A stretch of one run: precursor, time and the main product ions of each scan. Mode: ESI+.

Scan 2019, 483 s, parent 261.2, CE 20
118.1 35
144.1 100
145.1 11

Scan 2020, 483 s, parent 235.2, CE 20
118.1 100
119.1 8

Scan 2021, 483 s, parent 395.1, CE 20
155.0 55
209.1 100

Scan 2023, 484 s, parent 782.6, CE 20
118.1 34
184.1 100
782.6 77

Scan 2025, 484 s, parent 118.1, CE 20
118.1 100

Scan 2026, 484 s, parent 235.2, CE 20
118.1 100
119.1 5

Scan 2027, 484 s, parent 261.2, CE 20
118.1 44
144.1 100
145.1 10

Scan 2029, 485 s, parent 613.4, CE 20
184.1 15
496.3 100
497.4 31
613.4 42

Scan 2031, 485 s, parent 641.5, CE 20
522.4 32
524.4 100
525.4 43
641.5 35

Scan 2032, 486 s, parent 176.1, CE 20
118.1 100
119.1 7

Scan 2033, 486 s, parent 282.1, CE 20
73.0 99
282.1 100

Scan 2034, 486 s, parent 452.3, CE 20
81.1 9
95.1 10
99.0 21
155.0 54
173.0 14
245.2 13
263.2 38
264.2 10
337.3 100
338.3 22
339.3 27
417.2 53
418.2 11
419.3 21

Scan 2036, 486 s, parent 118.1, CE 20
118.1 100

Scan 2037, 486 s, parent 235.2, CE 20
118.1 100
119.1 6

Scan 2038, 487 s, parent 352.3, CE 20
84.0 3
118.1 100
119.1 6
187.1 13
235.2 42
236.2 6

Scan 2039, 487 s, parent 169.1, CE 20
68.1 76
114.1 100

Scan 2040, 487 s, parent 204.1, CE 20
76.0 19
84.0 100
85.1 5
169.1 3
187.1 30
188.1 3

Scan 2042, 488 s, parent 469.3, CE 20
118.1 55
235.2 100
236.2 15
352.3 18

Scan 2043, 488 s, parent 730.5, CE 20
184.1 99
496.3 100
613.4 93

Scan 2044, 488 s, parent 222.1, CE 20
84.0 31
126.1 59
138.1 100
144.1 58
186.1 33

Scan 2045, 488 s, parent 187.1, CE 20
76.0 13
84.0 100
85.1 4
99.1 6
169.1 2
187.1 4

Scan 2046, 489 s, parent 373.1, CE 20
76.0 14
84.0 30
169.1 5
187.1 100
188.1 6

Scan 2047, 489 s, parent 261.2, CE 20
118.1 53
144.1 100

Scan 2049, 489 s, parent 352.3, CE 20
118.1 100
119.1 6
187.1 5
235.2 37
236.2 4

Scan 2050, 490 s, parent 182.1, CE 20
69.0 100

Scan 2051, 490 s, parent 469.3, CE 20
118.1 51
235.2 100
236.2 13
352.3 14

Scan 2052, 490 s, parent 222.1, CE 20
96.0 28
126.1 60
138.1 100
144.1 45
186.1 31

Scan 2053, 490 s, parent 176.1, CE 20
118.1 100
119.1 5

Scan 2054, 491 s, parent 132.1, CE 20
73.1 100

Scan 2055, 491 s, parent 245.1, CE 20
76.0 21
84.0 100
125.0 27
155.1 24
187.1 47

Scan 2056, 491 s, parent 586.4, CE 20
235.2 100
352.2 37

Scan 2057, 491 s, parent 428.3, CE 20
71.1 11
155.0 52
173.0 13
209.1 10
313.3 100
314.3 18
393.2 97
394.2 21

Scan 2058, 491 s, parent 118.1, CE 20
118.1 100

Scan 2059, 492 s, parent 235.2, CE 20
118.1 100
119.1 5

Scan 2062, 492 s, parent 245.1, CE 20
76.0 33
84.0 100
125.0 46
155.1 59
167.1 37
187.1 72
191.1 31
209.1 46

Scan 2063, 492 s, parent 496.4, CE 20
86.1 3
104.1 56
105.1 4
125.0 1
184.1 60
185.1 4
258.1 2
313.3 1
478.3 5
479.3 2
496.3 100

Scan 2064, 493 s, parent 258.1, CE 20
84.0 100
118.1 26
130.1 42
140.1 15
144.1 41
241.1 17

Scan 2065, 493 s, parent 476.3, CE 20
155.0 52
173.0 71
269.2 56
287.2 95
361.3 100
441.3 52

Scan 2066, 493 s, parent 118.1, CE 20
118.1 100

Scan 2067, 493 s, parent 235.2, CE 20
118.1 100
119.1 6

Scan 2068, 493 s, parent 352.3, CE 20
118.1 100
119.1 5
187.1 4
235.2 38
236.2 6

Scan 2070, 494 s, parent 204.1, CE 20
76.0 16
84.0 100
85.1 6
138.1 9
187.1 28

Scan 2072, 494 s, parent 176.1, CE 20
118.1 100
119.1 4

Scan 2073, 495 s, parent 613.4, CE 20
496.3 100
497.3 35
613.4 49

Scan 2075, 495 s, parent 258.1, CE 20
84.0 100
85.1 5
118.1 7
129.1 9
130.1 30
147.1 8
241.1 12

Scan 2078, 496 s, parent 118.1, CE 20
118.1 100

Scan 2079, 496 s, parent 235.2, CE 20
118.1 100
119.1 5

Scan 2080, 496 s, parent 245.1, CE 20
82.0 28
84.0 28
118.1 37
125.0 100
155.1 70
167.1 31
179.1 31
187.1 23
191.1 44
209.1 71

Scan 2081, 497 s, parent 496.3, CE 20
86.1 3
104.1 54
105.1 3
125.0 1
184.1 61
185.1 3
258.1 2
313.3 2
478.3 5
496.3 100

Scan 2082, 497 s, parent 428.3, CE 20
155.0 51
245.1 13
313.3 92
314.3 17
393.2 100
394.2 18

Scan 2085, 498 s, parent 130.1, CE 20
84.1 100
85.1 10
130.1 13

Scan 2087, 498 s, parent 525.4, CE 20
86.1 5
104.1 88
105.1 7
184.1 100
185.1 7
258.1 3
341.3 3
506.4 10
507.4 4
522.4 5
523.4 12
525.4 72

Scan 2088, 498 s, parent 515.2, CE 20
258.1 100

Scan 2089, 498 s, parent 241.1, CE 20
84.0 100

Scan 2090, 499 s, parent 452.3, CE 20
81.1 8
95.1 12
99.0 13
109.1 10
155.0 49
173.0 12
245.2 11
263.2 34
265.3 10
337.3 100
338.3 22
339.3 32
417.2 50
418.2 12
419.3 23

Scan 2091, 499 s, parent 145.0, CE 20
144.1 100

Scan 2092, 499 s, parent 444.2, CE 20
241.1 42
258.1 100

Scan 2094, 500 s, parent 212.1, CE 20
212.1 100

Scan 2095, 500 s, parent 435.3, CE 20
337.3 100

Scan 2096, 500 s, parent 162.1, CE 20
73.0 100

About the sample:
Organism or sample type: Homo sapiens
Instrument: Bruker Impact II QqTOF
Clinical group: compensated NAFLD-related cirrhosis
Material: serum
Method: HILIC; SeQuant ZIC-pHILIC Column; Bruker Impact II QqTOF
Sample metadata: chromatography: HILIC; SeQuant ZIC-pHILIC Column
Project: Cirrhosis-related metabolomics study
